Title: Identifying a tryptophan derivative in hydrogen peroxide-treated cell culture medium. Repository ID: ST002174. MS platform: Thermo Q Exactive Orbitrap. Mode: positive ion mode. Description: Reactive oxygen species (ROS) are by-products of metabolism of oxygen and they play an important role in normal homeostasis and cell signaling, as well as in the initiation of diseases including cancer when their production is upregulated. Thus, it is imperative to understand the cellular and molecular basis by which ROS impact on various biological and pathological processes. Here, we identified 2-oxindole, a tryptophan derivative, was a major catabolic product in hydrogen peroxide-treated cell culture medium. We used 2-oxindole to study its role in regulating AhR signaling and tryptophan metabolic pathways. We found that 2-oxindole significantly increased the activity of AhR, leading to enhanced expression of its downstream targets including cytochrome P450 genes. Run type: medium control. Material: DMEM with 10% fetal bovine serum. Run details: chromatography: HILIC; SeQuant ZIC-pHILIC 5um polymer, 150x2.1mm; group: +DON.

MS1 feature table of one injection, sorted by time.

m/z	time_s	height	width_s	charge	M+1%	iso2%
103.055	564	4.9e4	10	-	-	-
252.045	564	3.6e4	16	-	-	-
215.111	564	3.2e4	14	-	-	-
116.088	564	3.1e4	15	-	-	-
212.038	566	1.7e5	19	-	-	-
261.054	566	4.4e4	19	-	-	-
223.180	566	3.3e4	22	-	-	-
196.060	566	3.1e4	8	-	-	-
134.081	567	3.6e5	15	1	5	-
220.036	567	3.6e4	14	-	-	-
199.169	567	3.4e4	30	-	-	-
112.051	567	3.3e4	60	-	-	-
182.125	568	3.6e5	6	-	-	-
146.081	568	2.7e5	13	1	6	4
260.196	568	1.0e5	20	-	-	-
198.138	568	9.6e4	13	-	-	-
194.084	568	9.1e4	26	-	-	-
198.037	568	8.3e4	12	-	-	-
162.149	568	7.3e4	16	-	-	-
129.064	568	6.7e4	15	-	-	-
100.076	568	6.2e4	96	-	-	-
302.135	568	5.6e4	14	-	-	-
296.130	568	5.0e4	18	-	-	-
166.086	568	3.8e4	47	-	-	-
74.108	568	3.1e4	37	-	-	-
277.179	568	3.0e4	66	-	-	-
298.047	569	4.2e4	10	-	-	-
186.076	569	3.8e4	19	-	-	-
150.112	569	3.6e4	27	-	-	-
194.117	569	3.5e4	44	-	-	-
222.097	571	3.9e4	19	-	-	-
276.065	572	4.0e5	12	1	6	-
156.075	572	2.6e5	6	-	-	-
354.160	572	2.3e5	13	-	-	-
203.222	572	1.9e5	142	-	-	-
220.070	572	1.9e5	12	-	-	-
192.157	572	1.8e5	5	-	-	-
103.033	572	1.6e5	19	-	-	-
182.126	572	1.6e5	5	-	-	-
212.151	572	1.3e5	8	-	-	-
212.040	572	1.3e5	9	-	-	-
204.086	572	1.0e5	19	-	-	-
146.086	572	7.4e4	10	-	-	-
193.094	572	6.2e4	9	-	-	-
240.107	572	4.2e4	12	-	-	-
258.053	572	3.7e4	20	-	-	-
166.109	572	3.4e4	17	-	-	-
344.133	573	2.2e5	14	1	19	-
376.142	573	1.8e5	12	-	-	-
366.115	573	1.6e5	13	1	18	-
146.150	573	7.9e4	8	-	-	-
197.164	573	6.3e4	29	-	-	-
180.044	573	6.0e4	76	-	-	-
252.145	573	5.8e4	12	-	-	-
243.108	573	5.1e4	20	-	-	-
244.078	575	2.0e5	13	1	11	7
102.092	575	5.2e4	43	-	-	-
138.055	575	3.2e4	17	-	-	-
160.133	576	1.6e5	14	-	-	-
178.109	576	1.1e5	15	-	-	-
162.076	576	8.2e4	12	-	-	-
247.128	576	4.9e4	13	-	-	-
201.123	576	3.2e4	16	-	-	-
258.119	577	4.0e4	13	-	-	-
146.085	579	7.0e4	13	-	-	-
233.062	579	7.0e4	15	-	-	-
146.149	579	6.1e4	11	-	-	-
244.128	579	5.2e4	15	-	-	-
134.118	580	4.1e5	39	-	-	-
173.092	580	2.3e5	14	-	-	-
97.992	580	2.2e5	43	-	-	-
148.097	580	6.4e4	22	-	-	-
406.188	580	4.5e4	28	-	-	-
277.089	581	1.2e5	14	1	10	-
278.902	581	3.1e4	26	-	-	-
128.954	583	3.2e5	22	-	-	-
164.981	584	4.5e4	11	-	-	-
137.984	586	4.2e4	28	-	-	-
162.984	587	9.4e4	42	-	-	-
225.073	587	5.1e4	11	-	-	-
164.067	588	4.0e5	47	-	-	-
156.077	588	2.9e5	36	-	-	-
385.128	588	1.2e5	14	1	17	-
141.051	588	1.0e5	28	-	-	-
574.094	588	7.8e4	14	-	-	-
215.175	588	6.7e4	17	1	12	-
344.090	588	6.5e4	10	1	17	-
274.187	588	5.9e4	17	-	-	-
118.079	588	5.6e4	39	-	-	-
122.007	588	4.5e4	25	-	-	-
98.097	588	3.3e4	42	-	-	-
131.082	588	3.1e4	17	-	-	-
149.027	590	4.0e5	6	-	-	-
328.105	590	2.0e5	13	1	12	-
350.087	590	1.2e5	11	1	15	-
86.061	590	9.8e4	56	-	-	-
219.026	590	3.2e4	17	-	-	-
247.057	591	4.1e5	10	1	5	-
269.039	591	1.0e5	11	-	-	-
291.021	591	3.6e4	10	-	-	-
203.102	593	1.2e5	13	1	10	-
185.055	593	3.5e4	10	-	-	-
89.035	593	3.0e4	14	-	-	-
175.107	594	1.0e5	14	-	-	-
300.644	594	9.0e4	85	2	26	-
224.070	594	7.3e4	14	-	-	-
208.119	594	4.7e4	13	-	-	-
101.071	594	3.4e4	56	-	-	-
270.119	594	3.4e4	14	-	-	-
160.108	596	3.8e5	13	1	4	-
155.154	596	3.7e5	24	1	5	-
204.009	596	2.5e5	12	-	-	-
220.063	596	6.1e4	14	-	-	-
166.169	596	5.7e4	10	-	-	-
406.131	596	4.4e4	14	-	-	-
228.014	596	4.0e4	10	-	-	-
147.076	596	3.8e4	14	-	-	-
124.043	596	3.5e4	9	-	-	-
246.180	596	3.3e4	14	-	-	-
210.017	597	1.9e5	13	-	-	-
353.080	597	5.4e4	7	-	-	-
229.049	597	5.2e4	13	-	-	-
187.988	597	4.1e4	10	-	-	-
362.229	597	3.1e4	33	-	-	-
102.055	598	3.2e5	14	-	-	-
74.024	598	2.6e5	11	-	-	-
194.049	598	2.3e5	13	-	-	-
75.027	598	1.9e5	11	-	-	-
167.053	598	1.4e5	11	-	-	-
171.070	598	1.2e5	11	-	-	-
331.098	598	7.3e4	10	-	-	-
245.026	598	4.3e4	13	-	-	-
204.097	598	3.7e4	18	-	-	-
172.107	598	3.7e4	16	-	-	-
148.042	598	3.2e4	13	-	-	-
166.014	600	3.8e5	9	1	5	5
230.042	600	2.6e5	14	1	6	-
109.081	600	2.6e5	14	-	-	-
234.997	600	2.1e5	13	-	-	-
107.075	600	1.4e5	16	-	-	-
171.064	600	1.3e5	11	-	-	-
174.063	600	1.1e5	13	-	-	-
154.043	600	1.1e5	13	-	-	-
165.936	600	7.9e4	13	-	-	-
377.140	600	6.9e4	13	-	-	-
244.030	600	6.4e4	13	-	-	-
167.050	600	5.3e4	14	-	-	-
275.134	600	4.2e4	14	-	-	-
186.160	600	3.2e4	24	-	-	-
166.093	601	2.5e5	9	1	5	-
256.979	601	1.4e5	14	-	-	-
164.995	601	1.3e5	11	-	-	-
224.112	601	4.5e4	9	-	-	-
285.168	601	4.2e4	17	-	-	-
271.237	601	3.4e4	14	-	-	-
127.123	603	3.6e5	16	1	4	-
212.040	603	6.8e4	16	-	-	-
139.050	603	5.3e4	36	-	-	-
224.113	603	4.1e4	13	-	-	-
80.948	604	1.5e5	16	-	-	-
212.150	604	1.1e5	21	-	-	-
233.063	604	7.8e4	10	-	-	-
182.033	604	3.9e4	32	-	-	-
143.045	606	1.9e5	10	-	-	-
97.040	606	4.3e4	14	-	-	-
202.068	606	3.3e4	38	-	-	-
304.099	607	2.9e5	9	1	9	-
278.096	607	6.9e4	7	-	-	-
309.110	607	5.5e4	9	-	-	-
215.066	607	4.2e4	10	-	-	-
82.946	607	3.9e4	16	-	-	-
274.089	607	3.9e4	5	-	-	-
257.066	607	3.3e4	14	-	-	-
130.050	607	3.0e4	24	-	-	-
362.139	608	9.8e4	11	-	-	-
148.097	608	7.7e4	11	-	-	-
148.060	608	5.6e4	23	-	-	-
144.149	608	4.5e4	24	-	-	-
116.107	608	3.5e4	49	-	-	-
264.107	610	1.2e5	14	1	12	-
183.086	611	4.2e5	10	1	4	-
284.133	611	3.9e5	16	1	9	-
147.022	611	2.9e5	14	-	-	-
304.086	611	1.1e5	10	-	-	-
162.076	611	9.8e4	14	-	-	-
90.056	611	8.6e4	17	-	-	-
129.055	611	5.6e4	11	-	-	-
200.112	611	4.9e4	13	-	-	-
237.113	611	4.5e4	16	-	-	-
233.106	611	4.4e4	14	-	-	-
228.107	611	4.3e4	22	-	-	-
386.091	611	4.2e4	11	-	-	-
234.096	611	3.9e4	11	-	-	-
391.960	611	3.8e4	23	-	-	-
255.117	611	3.7e4	10	-	-	-
238.103	611	3.7e4	11	-	-	-
246.097	611	3.0e4	14	-	-	-
180.086	613	1.6e5	16	-	-	-
212.150	613	1.0e5	4	-	-	-
165.076	613	5.6e4	11	-	-	-
282.202	613	3.7e4	9	-	-	-
286.125	613	3.6e4	13	-	-	-
147.065	613	3.5e4	11	-	-	-
111.044	613	3.3e4	16	-	-	-
313.982	615	7.8e4	22	-	-	-
200.183	615	5.5e4	30	-	-	-
212.152	617	8.7e4	23	-	-	-
252.143	618	1.9e5	13	1	10	-
332.094	620	5.3e4	13	-	-	-
185.119	620	4.2e4	16	-	-	-
210.097	620	3.9e4	23	-	-	-
224.212	624	2.9e5	52	-	-	-
183.098	624	2.3e5	15	-	-	-
332.146	626	1.6e5	14	1	10	-
174.087	626	5.6e4	12	-	-	-
123.117	626	5.3e4	20	-	-	-
196.006	626	3.2e4	28	-	-	-
209.153	627	3.8e4	81	-	-	-
388.079	629	4.3e4	6	-	-	-
397.043	629	3.9e4	9	-	-	-
185.211	629	3.7e4	11	-	-	-
722.014	629	3.0e4	16	-	-	-
146.117	630	2.0e5	9	-	-	-
447.050	630	1.2e5	25	-	-	-
302.070	630	9.6e4	7	-	-	-
313.545	630	8.1e4	14	-	-	-
156.984	630	7.8e4	31	-	-	-
363.552	630	6.5e4	8	-	-	-
161.092	630	4.1e4	9	-	-	-
466.056	630	3.1e4	6	-	-	-
97.029	632	2.5e5	8	-	-	-
312.546	632	1.1e5	14	-	-	-
439.064	632	1.1e5	6	-	-	-
225.215	632	6.1e4	20	-	-	-
338.090	632	5.7e4	6	-	-	-
194.128	634	1.7e5	13	-	-	-
311.547	634	1.7e5	27	-	-	-
269.094	634	1.7e5	7	-	-	-
98.985	634	1.7e5	7	-	-	-
395.046	634	1.6e5	28	-	-	-
259.262	634	1.4e5	9	-	-	-
549.064	634	1.2e5	25	-	-	-
232.043	634	9.5e4	20	-	-	-
341.045	634	9.1e4	8	-	-	-
230.042	634	9.0e4	6	-	-	-
363.082	634	8.3e4	10	-	-	-
240.099	634	8.2e4	5	-	-	-
344.072	634	7.7e4	10	-	-	-
904.797	634	7.3e4	8	-	-	-
200.007	634	6.7e4	50	-	-	-
213.016	634	4.9e4	6	-	-	-
874.070	635	2.7e5	20	-	-	-
366.548	635	1.4e5	19	-	-	-
310.549	635	1.0e5	14	-	-	-
723.050	635	1.0e5	22	-	-	-
90.061	635	6.0e4	31	-	-	-
708.070	635	5.1e4	7	-	-	-
258.258	637	2.0e5	9	-	-	-
258.399	637	1.9e5	17	-	-	-
461.628	637	1.3e5	20	-	-	-
628.325	637	9.0e4	12	-	-	-
100.531	637	6.8e4	19	-	-	-
287.043	639	2.5e5	29	-	-	-
257.608	639	2.3e5	14	-	-	-
71.038	639	2.2e5	17	-	-	-
259.253	639	1.8e5	17	-	-	-
337.050	639	1.8e5	25	-	-	-
258.159	639	1.8e5	17	-	-	-
256.974	639	1.7e5	19	-	-	-
258.046	639	1.6e5	10	-	-	-
420.549	639	9.5e4	20	-	-	-
105.090	639	8.5e4	27	-	-	-
71.073	639	7.9e4	14	-	-	-
342.043	641	4.1e5	31	-	-	-
258.410	641	3.1e5	16	-	-	-
259.263	641	2.6e5	9	-	-	-
523.198	641	2.5e5	15	-	-	-
166.026	641	2.5e5	14	-	-	-
258.611	641	2.5e5	10	-	-	-
872.073	641	2.4e5	14	1	86	-
442.058	641	2.4e5	25	-	-	-
256.963	641	2.4e5	17	-	-	-
605.062	641	1.9e5	19	1	63	-
876.068	641	1.7e5	22	-	-	-
166.062	641	1.6e5	14	-	-	-
389.055	641	1.5e5	23	-	-	-
226.197	641	1.3e5	17	-	-	-
199.036	641	1.3e5	9	-	-	-
714.563	641	1.3e5	16	-	-	-
186.939	641	9.8e4	19	-	-	-
344.040	641	9.4e4	29	-	-	-
88.358	641	9.2e4	16	-	-	-
367.546	641	9.1e4	14	-	-	-
713.563	641	8.5e4	21	-	-	-
133.843	641	8.5e4	19	-	-	-
166.086	641	7.7e4	10	-	-	-
823.066	641	7.7e4	22	-	-	-
69.813	641	6.5e4	13	-	-	-
115.406	641	6.5e4	24	-	-	-
186.155	641	6.0e4	7	-	-	-
78.268	641	4.4e4	24	-	-	-
176.113	641	4.4e4	13	-	-	-
393.049	642	4.2e5	26	-	-	-
721.053	642	4.1e5	26	-	-	-
397.645	642	3.6e5	14	-	-	-
499.055	642	3.2e5	25	-	-	-
283.049	642	3.2e5	23	-	-	-
257.808	642	3.0e5	17	-	-	-
102.128	642	2.9e5	12	-	-	-
501.052	642	2.7e5	25	-	-	-
348.069	642	2.6e5	23	-	-	-
339.048	642	2.5e5	25	-	-	-
88.064	642	2.3e5	40	-	-	-
877.067	642	1.9e5	6	-	-	-
418.552	642	1.5e5	14	-	-	-
450.047	642	1.4e5	25	-	-	-
353.434	642	1.3e5	17	-	-	-
904.784	642	1.3e5	14	-	-	-
140.011	642	1.3e5	15	-	-	-
551.558	642	9.2e4	13	-	-	-
133.845	642	8.4e4	22	-	-	-
364.086	642	8.2e4	22	-	-	-
98.983	642	6.8e4	14	-	-	-
394.046	642	6.8e4	14	-	-	-
183.034	642	6.7e4	29	-	-	-
448.050	643	3.9e5	26	-	-	-
391.052	643	3.3e5	28	-	-	-
556.053	643	2.9e5	22	1	45	-
497.058	643	2.9e5	23	-	-	-
258.412	643	2.3e5	13	-	-	-
240.099	643	1.9e5	12	-	-	-
312.546	643	1.9e5	9	-	-	-
305.084	643	1.9e5	17	-	-	-
871.075	643	1.8e5	21	-	-	-
660.062	643	1.7e5	19	-	-	-
392.050	643	1.6e5	13	-	-	-
364.550	643	1.6e5	17	-	-	-
503.050	643	1.5e5	26	-	-	-
419.551	643	1.5e5	25	-	-	-
104.126	643	1.3e5	22	-	-	-
495.062	643	1.1e5	12	-	-	-
819.071	643	9.0e4	25	-	-	-
417.554	643	8.8e4	27	-	-	-
662.059	643	8.2e4	25	-	-	-
100.532	643	7.4e4	11	-	-	-
174.127	643	7.3e4	79	-	-	-
182.190	645	3.8e5	31	1	14	-
537.193	645	3.0e5	12	-	-	-
875.069	645	2.3e5	25	-	-	-
316.055	645	2.2e5	24	-	-	-
526.196	645	2.0e5	12	2	70	-
607.059	645	1.5e5	22	1	43	73
104.088	645	1.3e5	17	-	-	-
821.068	645	1.2e5	25	-	-	-
628.333	645	1.1e5	17	-	-	-
904.803	645	1.1e5	18	-	-	-
279.256	645	1.0e5	22	-	-	-
88.087	645	8.6e4	15	-	-	-
124.039	645	7.0e4	24	-	-	-
78.269	645	7.0e4	9	-	-	-
100.532	645	6.9e4	10	-	-	-
88.359	645	6.1e4	18	-	-	-
69.814	645	6.0e4	20	-	-	-
398.146	646	1.3e5	15	-	-	-
658.065	646	1.2e5	22	-	-	-
304.585	646	1.1e5	12	-	-	-
232.043	646	7.5e4	6	-	-	-
157.082	646	7.3e4	22	-	-	-
313.141	647	1.9e5	9	-	-	-
144.065	647	1.2e5	15	-	-	-
98.060	647	9.7e4	9	-	-	-
461.633	647	7.9e4	22	-	-	-
138.055	647	6.4e4	17	-	-	-
185.139	647	5.6e4	9	-	-	-
446.158	649	3.6e5	24	1	19	-
100.564	649	2.7e5	9	-	-	-
288.086	649	2.5e5	12	-	-	-
123.055	649	2.0e5	14	-	-	-
385.153	649	2.0e5	6	-	-	-
124.079	649	1.8e5	9	-	-	-
198.010	649	1.4e5	54	-	-	-
414.063	649	1.4e5	8	-	-	-
118.123	649	1.4e5	10	-	-	-
318.052	649	1.3e5	10	-	-	-
161.092	649	1.2e5	9	-	-	-
296.134	649	1.1e5	9	-	-	-
518.037	649	9.7e4	8	-	-	-
664.115	650	3.6e5	15	1	36	-
180.086	650	2.4e5	16	-	-	-
399.136	650	1.5e5	8	-	-	-
439.064	650	1.5e5	9	-	-	-
121.063	650	1.4e5	9	-	-	-
336.127	650	1.3e5	9	-	-	-
445.162	650	1.1e5	9	-	-	-
127.080	650	1.1e5	6	-	-	-
156.984	650	1.0e5	16	-	-	-
97.076	650	8.2e4	11	-	-	-
686.096	650	5.6e4	8	-	-	-
128.071	650	5.2e4	10	-	-	-
162.076	650	5.0e4	17	-	-	-
